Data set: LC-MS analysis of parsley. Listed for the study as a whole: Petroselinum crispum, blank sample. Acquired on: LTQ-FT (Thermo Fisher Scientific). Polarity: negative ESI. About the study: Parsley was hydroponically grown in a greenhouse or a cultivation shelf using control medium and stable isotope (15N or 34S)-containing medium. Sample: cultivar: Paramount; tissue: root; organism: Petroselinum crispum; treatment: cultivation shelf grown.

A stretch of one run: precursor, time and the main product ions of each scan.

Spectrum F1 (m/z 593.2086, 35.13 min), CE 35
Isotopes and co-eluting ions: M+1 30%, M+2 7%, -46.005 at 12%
# Product m/z,rel_int
562.9598,100
562.0792,99
561.2041,87
560.3260,73
518.8440,45
559.4634,44
518.0977,43
516.9774,41
449.3779,38
519.2190,34
440.0498,31
589.9289,30
502.7099,29
530.6577,26
541.8390,26
530.1930,24
318.8486,22
448.2652,22
518.6952,22
448.3250,21
548.0173,21
196.8897,19

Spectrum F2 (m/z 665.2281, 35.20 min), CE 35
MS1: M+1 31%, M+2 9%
# Product m/z,rel_int
505.1834,100
504.1805,46
517.7237,45
519.2175,44
562.0776,43
503.1801,41
561.2012,33
483.7279,25
507.1981,19
483.0744,19
552.7818,18
560.7629,17
614.2012,14
516.9782,13
516.8618,12
310.9981,11
517.1753,11
517.0963,11
553.1902,11
465.4969,11
561.0389,10
426.1658,10

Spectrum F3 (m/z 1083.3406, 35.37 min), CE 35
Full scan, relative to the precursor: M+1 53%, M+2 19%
# Product m/z,rel_int
562.0772,100
967.4446,98
959.6880,89
677.0302,85
673.2345,84
614.1675,79
561.1987,65
614.7443,62
839.1771,56
789.6439,56
612.6501,55
675.7591,54
845.0858,53
519.2205,51
516.9794,45
552.7498,43
564.2828,42
413.2461,37
520.3455,34
1012.3564,32
520.2125,30
964.4984,30

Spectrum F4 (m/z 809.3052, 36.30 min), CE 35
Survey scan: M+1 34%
# Product m/z,rel_int
562.0762,100
519.2186,93
516.9814,92
552.7482,79
614.1655,76
612.6563,59
502.5002,45
563.8361,43
560.3323,41
394.8224,36
386.1344,33
520.7174,28
561.6348,28
483.7257,27
517.7219,26
561.2035,25
444.8671,23
715.4468,23
480.8211,23
503.6656,23
709.1310,21
519.3402,21

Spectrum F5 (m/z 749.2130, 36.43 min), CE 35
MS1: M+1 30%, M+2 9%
# Product m/z,rel_int
705.2271,100
612.6533,49
562.0814,46
614.7445,43
560.3280,40
483.0743,31
563.8383,28
675.7530,26
519.2155,25
516.9819,24
561.1988,24
614.2258,21
518.4670,20
545.2493,18
520.8425,16
205.2076,15
533.1447,15
502.5022,15
288.1032,14
663.1907,14
728.4169,13
614.1509,13

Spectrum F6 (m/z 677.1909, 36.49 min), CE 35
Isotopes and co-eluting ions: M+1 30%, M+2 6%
# Product m/z,rel_int
519.2175,100
562.9592,93
561.2065,60
502.5222,51
614.1959,50
563.8434,40
483.7230,40
516.9818,39
483.0730,39
385.3245,29
394.8455,29
385.4133,28
517.8373,27
419.9855,25
518.4663,25
452.7242,25
521.7037,24
522.6111,23
522.8610,22
548.6838,21
394.8717,21
328.0198,21

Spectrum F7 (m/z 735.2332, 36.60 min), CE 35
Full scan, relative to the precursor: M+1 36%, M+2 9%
# Product m/z,rel_int
517.7246,100
519.2191,94
677.0334,78
612.6493,67
562.9579,64
560.3289,58
614.1804,43
614.7549,39
502.5189,38
615.7982,38
561.6412,31
674.4958,31
482.1100,29
503.1672,25
482.2472,25
500.3148,24
484.3777,23
227.2302,22
327.2413,22
673.5134,22
423.1335,21
517.8353,21

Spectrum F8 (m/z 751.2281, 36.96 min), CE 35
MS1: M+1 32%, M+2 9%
# Product m/z,rel_int
707.2400,100
562.9561,41
560.3245,30
677.0300,29
552.7681,29
614.1799,22
518.4687,21
483.7271,20
614.7463,19
325.1666,18
559.4516,18
615.8006,18
479.8503,18
450.5068,18
747.8608,16
389.9537,16
518.8375,16
560.7701,16
481.7866,15
502.9565,14
212.0753,13
613.7111,13

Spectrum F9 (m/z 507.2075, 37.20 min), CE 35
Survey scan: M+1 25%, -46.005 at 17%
# Product m/z,rel_int
462.2126,100
482.1088,95
358.6782,75
481.0264,65
224.8289,64
475.0723,64
475.1284,59
367.7150,50
358.8685,49
475.0187,49
358.8387,47
482.2740,46
174.7945,44
264.1537,44
229.1952,43
264.0885,42
264.1073,41
183.9455,41
482.2474,40
165.0819,39
203.8491,39
358.9900,38

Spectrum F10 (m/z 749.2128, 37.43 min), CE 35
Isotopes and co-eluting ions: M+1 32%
# Product m/z,rel_int
705.2272,100
517.7228,48
562.9542,29
519.2170,29
677.0284,26
552.7739,24
610.5697,23
614.7465,19
562.0840,18
614.1970,15
747.0961,13
518.4705,11
305.0894,11
450.5104,11
531.2531,10
249.8394,9
520.2277,9
562.6616,9
675.8666,8
605.1576,8
622.2043,8
517.4855,8

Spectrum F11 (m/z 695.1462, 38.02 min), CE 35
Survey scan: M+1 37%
# Product m/z,rel_int
517.7225,100
561.2046,67
552.7503,63
677.0342,61
516.9847,59
562.9562,54
675.7593,53
482.1062,49
483.7279,43
519.2122,42
480.5021,38
614.1519,36
403.1065,36
519.5974,35
520.3371,35
553.9779,33
613.6970,31
227.1875,30
520.9734,27
552.6902,23
517.5957,22
520.0788,22

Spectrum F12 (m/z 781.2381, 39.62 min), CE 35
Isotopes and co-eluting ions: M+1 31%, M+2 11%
# Product m/z,rel_int
533.1871,100
614.7427,68
612.6486,64
748.6534,50
519.2160,47
562.0768,42
614.1737,42
552.7565,41
479.8553,31
562.9630,29
520.7206,27
613.7053,27
517.7186,27
561.6396,22
480.4981,21
543.4268,19
518.8395,19
516.9779,17
395.8884,16
703.7917,14
236.1354,13
518.8884,13

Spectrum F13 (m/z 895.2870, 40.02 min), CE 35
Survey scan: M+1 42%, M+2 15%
# Product m/z,rel_int
517.7239,100
843.1103,98
519.2162,93
677.0256,65
612.6564,59
675.7586,45
610.5764,42
673.2358,37
614.1721,34
552.7577,34
516.2464,33
519.9740,29
562.5208,28
296.8951,27
421.8464,24
518.9636,23
552.2320,22
519.3574,18
519.1364,17
520.0927,17
350.7064,17
562.4423,17

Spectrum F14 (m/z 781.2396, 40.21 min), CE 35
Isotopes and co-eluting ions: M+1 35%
# Product m/z,rel_int
533.1882,100
693.1692,82
531.1152,11
489.1037,10
750.2112,7
518.8430,6
519.5936,5
518.0923,5
575.2043,5
677.0068,4
533.3228,3
552.7710,3
737.1464,3
252.1822,3
614.3405,3
695.1485,3
515.9832,3
480.1732,2
690.7131,2
500.0367,2
480.2070,2
736.5175,2

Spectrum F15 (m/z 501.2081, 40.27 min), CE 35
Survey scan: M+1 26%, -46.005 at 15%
# Product m/z,rel_int
455.2037,100
481.1342,46
234.2369,21
481.7861,18
127.1426,17
450.8161,17
450.5062,17
389.8364,14
402.2718,13
402.1164,13
448.5467,12
234.2690,12
173.0392,12
396.0759,11
287.1066,11
305.1487,11
287.1247,11
208.0581,10
410.4612,10

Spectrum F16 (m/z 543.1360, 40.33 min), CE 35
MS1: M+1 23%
# Product m/z,rel_int
519.2186,100
482.1071,38
221.0683,38
450.5061,37
476.0172,31
520.7153,23
177.8821,22
481.1456,21
177.8704,20
490.9418,20
199.8358,19
519.3196,19
495.4657,19
423.1272,18
242.8369,18
368.6674,17
297.2209,17
381.2022,16
423.3499,15
199.8724,15
481.9260,15
520.3376,15

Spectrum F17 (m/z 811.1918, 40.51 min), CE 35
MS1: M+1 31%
# Product m/z,rel_int
605.1519,100
562.9561,55
517.7250,54
750.2135,53
516.9756,48
612.6542,48
748.6512,47
614.1980,37
552.7786,34
677.0367,30
563.8395,26
563.1461,24
610.5709,22
518.8392,20
482.4276,19
675.7680,18
482.1043,17
562.5212,15
483.0762,14
563.3993,14
582.4030,14
310.8200,13

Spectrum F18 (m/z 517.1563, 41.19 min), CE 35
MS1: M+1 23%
# Product m/z,rel_int
480.4953,100
218.7562,65
373.7505,50
513.6843,50
192.8670,45
240.7283,44
414.2354,42
246.0702,41
196.9352,40
246.0577,38
345.0914,37
345.0496,36
250.1178,35
283.0329,34
276.8852,31
276.9510,31

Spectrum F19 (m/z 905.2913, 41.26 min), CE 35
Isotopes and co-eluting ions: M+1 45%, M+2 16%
# Product m/z,rel_int
519.2164,100
562.0808,73
516.9795,72
612.6528,71
747.1025,65
614.1786,60
677.0303,59
673.2278,49
843.1049,45
562.9538,43
610.5848,34
751.7755,33
560.7590,30
615.7993,28
564.7298,26
751.2806,25
518.8449,25
563.8326,25
666.1938,25
748.9634,18
308.3121,18
591.3278,18

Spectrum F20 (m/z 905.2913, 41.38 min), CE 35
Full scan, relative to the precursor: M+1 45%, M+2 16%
# Product m/z,rel_int
517.7256,100
614.7480,97
750.2169,78
748.6497,70
610.5757,68
843.1010,65
562.9547,65
675.7558,65
563.8361,62
561.2021,60
481.1351,56
789.6151,43
518.8364,34
481.7873,34
516.9861,33
614.1734,29
520.7219,28
735.6483,26
486.2610,25
841.2624,24
552.7690,24
562.5201,23

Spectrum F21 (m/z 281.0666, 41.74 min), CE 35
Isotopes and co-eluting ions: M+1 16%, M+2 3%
# Product m/z,rel_int
193.0507,100

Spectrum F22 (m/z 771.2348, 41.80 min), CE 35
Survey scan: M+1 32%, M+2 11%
# Product m/z,rel_int
519.2174,100
614.7463,74
562.9594,74
562.0793,70
614.1959,66
517.7210,59
552.7766,53
612.6497,52
563.8381,50
675.7531,49
481.1403,42
677.0226,37
290.9387,36
519.9727,35
516.9805,32
520.2141,27
676.6187,21
518.0920,21
480.4885,21
480.8214,20
516.8458,20
425.2120,19

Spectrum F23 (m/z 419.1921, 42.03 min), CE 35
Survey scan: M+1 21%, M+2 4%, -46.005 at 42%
# Product m/z,rel_int
345.2287,100
373.1877,34
383.2446,18
251.2491,7
183.1179,7
394.8199,7
263.9398,5
316.2118,5
370.1548,5
333.1992,4
183.1909,4
316.2308,4
190.1519,4
345.1190,3
226.9833,3
155.8065,3
155.8113,3
373.2406,3
333.0803,3
227.0232,3

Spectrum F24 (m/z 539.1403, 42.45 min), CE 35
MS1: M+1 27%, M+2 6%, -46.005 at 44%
# Product m/z,rel_int
517.7220,100
519.2174,99
516.9780,59
518.4698,42
483.7279,33
425.1761,29
458.4496,28
166.9032,27
173.0210,19
235.2377,16
483.0109,16
518.9709,16
185.0185,16
322.0540,15
517.4725,14
322.1617,14
293.9090,14
184.9977,13
173.0317,13
518.4138,13
483.6557,12

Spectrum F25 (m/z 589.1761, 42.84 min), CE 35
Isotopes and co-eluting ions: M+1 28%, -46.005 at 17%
# Product m/z,rel_int
562.9590,100
519.2172,98
516.9811,81
517.7251,67
562.0803,63
552.7455,39
518.0994,37
482.4335,29
481.7811,29
502.4951,26
550.1718,25
481.1359,25
433.1273,25
481.4599,20
563.8430,20
299.8524,19
517.5919,18
585.2900,17
517.4741,17
563.5621,17
361.0613,16
480.2837,16

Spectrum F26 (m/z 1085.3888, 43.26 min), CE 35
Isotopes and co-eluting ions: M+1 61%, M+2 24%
# Product m/z,rel_int
519.2165,100
750.2100,76
562.9600,75
614.7435,74
967.4395,65
675.7558,64
614.1732,63
516.9792,63
610.5774,55
677.0250,47
479.8549,40
962.2525,40
613.6973,38
483.7176,36
612.6495,34
964.8156,34
303.3552,31
560.3265,30
552.7310,28
975.4371,27
789.6332,26
791.7349,22

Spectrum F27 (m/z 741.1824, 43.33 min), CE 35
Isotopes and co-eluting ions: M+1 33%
# Product m/z,rel_int
612.6549,100
516.9785,95
519.2128,93
677.0284,91
610.5765,69
552.7514,58
614.1751,58
563.8426,58
520.7208,52
674.4914,52
614.7468,52
560.3314,51
613.6925,46
483.0775,44
518.4663,39
572.2131,38
416.3016,33
434.6830,31
559.9034,30
518.5952,29
259.7746,28
227.1030,26

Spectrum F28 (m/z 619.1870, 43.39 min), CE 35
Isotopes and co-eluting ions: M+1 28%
# Product m/z,rel_int
560.3283,100
516.9789,100
519.2180,91
612.6483,82
552.7500,77
562.9609,72
413.1472,65
563.8402,65
610.5743,58
614.1699,54
479.8599,52
559.4587,52
415.2567,27
522.4329,25
270.7894,24
563.3981,24
611.6129,22
517.3588,22
250.2851,21
305.0976,21
519.4209,21
562.6961,21

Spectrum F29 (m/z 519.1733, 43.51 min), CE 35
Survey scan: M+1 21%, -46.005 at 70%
# Product m/z,rel_int
516.2400,100
325.1458,69
177.1785,57
513.2661,56
164.0158,48
513.3660,47
204.8828,45
204.9432,44
469.2249,44
217.1523,41
253.0062,40
177.1877,40
517.5884,40
164.9427,40
160.8487,39
217.1313,38
159.9200,38
325.0910,38
253.0238,36
217.1085,36
451.2830,36
393.0983,36

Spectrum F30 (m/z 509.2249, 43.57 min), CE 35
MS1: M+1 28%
# Product m/z,rel_int
463.2190,100
479.8526,2
483.7242,2

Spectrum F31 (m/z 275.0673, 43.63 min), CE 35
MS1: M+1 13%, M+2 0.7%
# Product m/z,rel_int
203.0825,100
231.0776,9
204.0859,2

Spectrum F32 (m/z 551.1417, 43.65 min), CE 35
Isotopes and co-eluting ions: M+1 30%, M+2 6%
# Product m/z,rel_int
516.9774,100
481.1346,67
483.7267,60
502.5002,57
425.1909,46
518.8371,28
480.8098,25
518.6940,25
354.8011,25
515.1255,22
152.8959,22
399.4009,22
246.7414,21
502.7261,20
229.8115,20
232.2856,19
468.4789,19
470.6818,19
297.9870,18
246.7991,16
345.3296,16
354.9082,16

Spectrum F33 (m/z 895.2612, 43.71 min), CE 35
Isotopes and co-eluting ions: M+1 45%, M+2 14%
# Product m/z,rel_int
519.2175,100
517.7222,80
562.9596,72
562.0814,66
516.9767,64
563.8462,43
481.1351,40
519.5993,40
520.7235,36
732.1906,35
483.7314,33
479.8576,33
483.0739,31
847.0723,30
789.6497,30
520.3458,30
560.3306,27
518.8424,25
520.0956,25
562.5239,22
516.2285,21
517.8447,21

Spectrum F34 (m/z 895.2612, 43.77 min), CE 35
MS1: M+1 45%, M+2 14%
# Product m/z,rel_int
519.2159,100
517.7234,75
560.3228,51
516.9783,50
614.1769,47
612.6537,46
673.2254,43
675.7513,37
847.0795,35
518.0906,32
520.7291,32
846.0754,30
518.8422,28
394.8312,28
613.6949,24
415.0572,23
609.3543,22
575.3410,22
601.3964,22
601.5221,20
491.8072,19
394.7729,19

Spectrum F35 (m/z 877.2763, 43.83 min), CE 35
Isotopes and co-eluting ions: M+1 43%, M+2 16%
# Product m/z,rel_int
562.0768,100
519.2172,77
516.9757,61
610.5777,54
747.0983,49
612.6528,47
675.7520,44
839.1764,43
483.7301,41
481.1369,40
845.0818,35
552.7327,34
563.8344,32
327.7498,31
516.2317,28
614.1394,24
314.8312,24
612.2518,23
562.7358,23
840.1676,22
661.2487,22
844.1053,20

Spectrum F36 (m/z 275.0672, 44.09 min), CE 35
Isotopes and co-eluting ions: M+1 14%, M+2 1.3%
# Product m/z,rel_int
203.0827,100
231.0779,7
204.0862,5

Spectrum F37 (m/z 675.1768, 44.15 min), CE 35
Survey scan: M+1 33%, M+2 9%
# Product m/z,rel_int
383.1349,100
519.2184,52
517.7189,51
614.7471,42
560.3256,29
481.1355,25
563.8420,23
673.2236,20
483.7297,17
610.5762,16
671.9741,14
520.7133,14
519.6018,13
518.8453,12
516.9835,12
520.5287,10
561.8336,10
425.1937,9
520.8542,9
517.1858,9
596.2910,9
563.7680,7

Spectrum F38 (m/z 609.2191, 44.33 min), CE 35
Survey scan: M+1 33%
# Product m/z,rel_int
413.1079,100
519.2195,89
561.2020,58
563.8400,53
432.1969,44
194.0458,35
564.7280,34
263.2227,34
483.7263,33
307.0934,30
560.7628,29
518.4687,29
164.0101,25
518.8371,24
483.9903,23
517.5792,22
518.0348,22
295.3098,22
481.7845,22
317.8432,21
518.7163,21
317.7620,20

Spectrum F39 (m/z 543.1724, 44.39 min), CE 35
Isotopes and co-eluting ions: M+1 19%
# Product m/z,rel_int
517.7227,100
519.2175,94
516.9819,89
518.8391,34
518.0992,33
425.1962,32
519.5938,32
516.2264,29
381.4518,22
196.9366,20
165.9953,20
478.4176,19
358.7314,18
458.4052,18
204.0364,17
516.8459,17
322.7419,16
398.7050,16
510.6064,16
216.7973,16
541.3753,14
491.3788,13

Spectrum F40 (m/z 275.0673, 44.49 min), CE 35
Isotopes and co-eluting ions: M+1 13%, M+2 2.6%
# Product m/z,rel_int
203.0826,100
231.0777,7

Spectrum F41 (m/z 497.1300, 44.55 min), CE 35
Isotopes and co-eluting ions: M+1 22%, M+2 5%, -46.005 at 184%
# Product m/z,rel_int
451.2196,100
263.2238,35
152.8735,32
386.9180,28
303.9519,24
439.0016,20
162.0142,20
227.2337,19
386.7899,19
227.2838,18
227.2458,17
163.9209,17
438.7926,16
463.9179,16
163.8767,16
307.7906,15
163.8680,15
229.2686,14
463.7643,14
163.9088,14
262.2127,14
372.6819,14

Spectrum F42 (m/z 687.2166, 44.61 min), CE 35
# Product m/z,rel_int
543.1730,100
517.7224,29
535.1855,23
614.7451,20
519.2168,18
552.7493,16
673.2261,15
560.3293,14
563.8379,12
671.9821,10
519.5862,10
560.7712,9
518.4684,9
291.3052,7
176.1024,6
520.3275,6
562.5322,6
406.2617,6
513.3242,6
463.3526,5
535.3376,5
573.4233,5

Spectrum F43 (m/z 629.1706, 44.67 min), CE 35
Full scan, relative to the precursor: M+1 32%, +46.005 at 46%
# Product m/z,rel_int
585.1845,100
519.2158,49
614.7448,43
562.9587,40
560.3284,31
552.7384,28
610.5651,25
483.7281,18
421.1855,17
613.7053,15
520.2197,14
518.8423,14
562.5198,13
308.3287,13
519.9694,12
563.8434,12
519.5888,10
552.8043,10
518.9633,9
481.7824,9
552.6517,9
482.4290,9

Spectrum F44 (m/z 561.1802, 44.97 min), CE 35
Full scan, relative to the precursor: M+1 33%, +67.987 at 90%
# Product m/z,rel_int
519.2177,100
517.7214,76
516.9832,60
518.8434,45
552.7825,40
518.4700,35
325.1665,32
221.1166,27
425.2223,23
488.5068,20
368.4443,17
499.9504,16
385.7719,16
165.1678,15
313.2488,15
519.3372,15
217.1062,15
292.9895,14
517.4758,14
293.1048,14
285.0273,14
480.8810,14

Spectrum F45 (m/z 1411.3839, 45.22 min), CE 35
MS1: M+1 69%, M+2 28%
# Product m/z,rel_int
517.7228,100
519.2169,92
677.0295,64
675.7553,56
847.0690,52
612.6589,51
964.8394,51
614.2144,51
967.4316,51
673.2274,48
962.2435,44
839.1827,41
846.0787,40
518.4676,40
518.8407,37
552.7882,35
966.1393,34
562.0844,32
1124.1450,27
680.9672,22
539.9895,21
671.9711,19

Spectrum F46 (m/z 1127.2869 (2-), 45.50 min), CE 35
# Product m/z,rel_int
562.9545,100
962.2594,87
614.7532,63
677.0331,53
1120.6339,52
612.6538,50
560.3314,49
345.4877,45
673.2259,44
1682.1981,42
1343.8893,42
614.1964,41
966.1355,40
1754.8245,35
615.8031,35
1582.2616,33
1122.3513,25
565.0576,23
560.7663,23
673.4353,21
866.3876,20
1118.8639,19

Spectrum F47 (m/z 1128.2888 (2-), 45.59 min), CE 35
# Product m/z,rel_int
563.1412,100
519.2164,66
614.1788,51
677.0276,49
560.3280,45
1120.6364,45
967.4236,42
1682.2234,37
614.7532,36
789.6545,32
516.9777,26
480.4987,26
345.4792,25
613.6887,23
847.0779,22
394.8323,21
1686.1342,20
519.3412,20
562.9598,16
479.8511,14
1262.6560,14
519.3824,14

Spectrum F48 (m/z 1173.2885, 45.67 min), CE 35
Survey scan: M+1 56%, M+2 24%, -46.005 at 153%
# Product m/z,rel_int
517.7233,100
562.0781,93
614.7499,81
962.2590,80
750.2155,75
516.9757,67
1127.6831,65
1120.6432,51
847.0873,44
561.2004,44
966.1416,43
552.7596,37
519.2205,34
518.4673,33
394.8338,33
480.4981,30
615.7973,29
479.8522,28
623.3841,27
483.7195,25
777.7997,24
560.7614,24

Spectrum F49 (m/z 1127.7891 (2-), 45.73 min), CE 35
# Product m/z,rel_int
614.7457,100
562.9574,94
519.2173,89
612.6537,74
517.7198,74
614.1866,65
677.0289,61
561.2012,59
1690.1364,53
520.7181,44
1125.8972,43
368.5125,42
1343.9288,35
1682.1943,35
671.9761,34
562.0776,31
552.7712,31
1354.0490,31
518.8433,29
789.6785,28
673.2339,26
563.8348,24

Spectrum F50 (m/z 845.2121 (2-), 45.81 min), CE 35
# Product m/z,rel_int
517.7208,100
614.7457,82
964.8545,56
1544.7334,55
563.8386,53
967.4306,44
1120.6176,43
519.2161,38
847.0946,37
561.2012,36
1122.3810,36
966.1519,35
614.1703,35
962.2548,35
561.6295,33
519.5948,33
518.8422,32
1690.1378,32
520.2171,31
560.3300,31
368.4969,29
559.4537,27

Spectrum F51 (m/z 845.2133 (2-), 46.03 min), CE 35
# Product m/z,rel_int
562.9573,100
517.7231,97
967.4422,77
1127.2916,76
516.9777,67
964.8470,67
1124.1150,58
614.7532,52
560.3276,51
675.7590,48
847.0730,47
677.0326,40
368.5053,39
482.1073,34
479.8553,33
518.4668,32
559.4521,32
450.5088,32
517.5967,29
276.3786,29
959.6971,24
561.2023,24

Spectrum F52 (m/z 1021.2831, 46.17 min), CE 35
# Product m/z,rel_int
519.2173,100
962.2590,88
516.9767,80
964.8398,77
750.2141,73
677.0295,64
614.1731,57
561.2037,55
560.3224,47
483.7260,46
847.0756,45
966.1397,38
613.7032,35
562.5250,33
518.0862,32
430.6746,31
482.1039,29
614.7502,29
310.9414,24
516.8491,24
350.2705,23
480.9108,21

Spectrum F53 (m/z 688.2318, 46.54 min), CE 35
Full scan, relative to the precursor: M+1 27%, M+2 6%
# Product m/z,rel_int
311.0769,100
507.1497,77
508.1533,20
312.0803,18
327.1232,3
509.1558,2
525.1759,2

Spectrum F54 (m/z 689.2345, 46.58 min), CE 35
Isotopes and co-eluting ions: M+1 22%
# Product m/z,rel_int
562.0770,100
614.7474,78
677.0244,70
610.5695,67
673.2258,66
517.7181,54
480.4996,47
614.1682,46
520.7194,45
481.1359,44
613.7011,39
516.9774,39
509.1540,39
671.9755,35
482.4299,35
563.8348,35
560.3270,34
475.3249,33
517.4512,30
560.7687,30
520.8399,28
438.7796,28

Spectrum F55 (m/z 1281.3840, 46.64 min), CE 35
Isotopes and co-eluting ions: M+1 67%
# Product m/z,rel_int
516.9768,100
964.8312,95
614.7424,92
967.4265,84
519.2167,84
677.0295,69
562.0815,66
1120.6373,60
1127.6359,57
560.3309,56
552.7579,46
519.5877,44
839.1780,42
846.0745,41
962.2593,40
479.8534,39
481.1409,38
561.2068,37
517.7278,34
482.4308,34
482.1083,33
1141.2434,28

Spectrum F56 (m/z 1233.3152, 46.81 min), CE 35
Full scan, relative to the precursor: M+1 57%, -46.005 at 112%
# Product m/z,rel_int
517.7230,100
964.8453,94
562.0784,78
614.1689,60
614.7455,57
552.7554,56
1120.6506,52
502.5114,44
516.9800,44
967.4451,42
751.7832,38
518.4633,27
750.9923,26
519.2059,23
847.0715,22
522.5933,21
860.8799,19
571.1462,19
327.7417,18
517.8034,16
527.0833,16
846.5662,15

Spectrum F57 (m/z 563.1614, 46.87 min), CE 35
# Product m/z,rel_int
269.0451,100
431.0977,27
443.0973,7
519.2098,6
337.1076,5
311.0557,4
270.0486,3
413.0872,3
517.7202,3
561.2020,2

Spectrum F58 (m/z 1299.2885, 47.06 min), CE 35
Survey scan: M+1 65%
# Product m/z,rel_int
964.8434,100
562.9571,73
562.0769,68
967.4455,66
962.2576,63
614.7492,61
561.2021,59
560.3278,50
614.1648,40
748.6607,34
824.3004,18
521.0964,18
675.3471,17
538.6384,17
552.7570,17
552.7150,16
967.6830,16
690.6937,16
1078.1738,15
583.9955,15
480.4946,14
1077.2059,14

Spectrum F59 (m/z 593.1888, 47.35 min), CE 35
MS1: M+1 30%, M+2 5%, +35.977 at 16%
# Product m/z,rel_int
299.0565,100
563.1789,72
397.1514,38
517.7189,21
560.3269,17
562.0783,16
284.0327,14
519.2137,14
482.1119,11
481.1383,11
518.8439,9
516.2302,7
511.2140,7
498.8228,5
562.6472,5
480.1889,5
299.0099,5
498.5341,4
290.9472,4
510.6703,4
517.4692,4
206.2623,4

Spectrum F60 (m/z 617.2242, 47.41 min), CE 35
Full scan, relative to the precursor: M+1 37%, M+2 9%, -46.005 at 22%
# Product m/z,rel_int
614.1635,100
612.6522,76
552.7390,49
419.3425,44
560.8497,44
407.4231,32
164.9534,31
523.1285,30
278.1421,29
414.2722,28
462.7332,28
588.2728,28
508.5619,26
508.3422,25
414.3557,25
522.9454,25
242.2999,24
462.6795,24
523.0551,23
560.6313,22
576.0421,22
561.0023,21
